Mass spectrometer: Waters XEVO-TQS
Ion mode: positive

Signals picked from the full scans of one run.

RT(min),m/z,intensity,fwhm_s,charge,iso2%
5.39,193.620,3.6e6,24,-,-
5.39,195.349,3.5e6,14,-,-
5.42,280.258,6.5e6,116,-,-
5.42,74.315,5.9e6,71,-,-
5.42,69.256,4.8e6,63,-,-
5.42,194.453,4.0e6,12,-,-
5.42,254.132,3.3e6,29,-,-
5.45,293.000,1.4e7,18,-,-
5.45,293.384,1.1e7,20,-,-
5.45,292.872,1.1e7,22,-,-
5.45,158.144,1.0e7,10,-,-
5.45,293.448,1.0e7,10,-,-
5.45,158.016,9.5e6,6,-,-
5.45,158.272,9.1e6,8,-,-
5.45,158.336,8.5e6,12,-,-
5.45,292.744,7.8e6,24,-,-
5.45,194.197,7.7e6,69,-,-
5.45,158.080,7.3e6,12,-,-
5.45,157.760,7.2e6,14,-,-
5.45,157.824,7.0e6,12,-,-
5.49,147.258,1.9e7,92,-,-
5.49,148.987,1.9e7,8,-,-
5.49,148.923,1.8e7,8,-,-
5.49,149.051,1.7e7,10,-,-
5.49,293.256,1.7e7,12,-,-
5.49,149.115,1.6e7,8,-,-
5.49,148.730,1.6e7,8,-,-
5.49,148.666,1.5e7,10,-,-
5.49,148.859,1.5e7,8,-,-
5.49,293.320,1.5e7,18,-,-
5.49,149.179,1.5e7,8,-,-
5.49,148.794,1.4e7,10,-,-
5.49,148.538,1.4e7,8,-,-
5.49,293.192,1.4e7,22,-,-
5.49,293.128,1.4e7,20,-,-
5.49,149.243,1.4e7,10,-,-
5.49,293.064,1.3e7,24,-,-
5.49,292.936,1.2e7,18,-,-
5.49,292.808,1.2e7,18,-,-
5.49,149.307,1.2e7,14,-,-
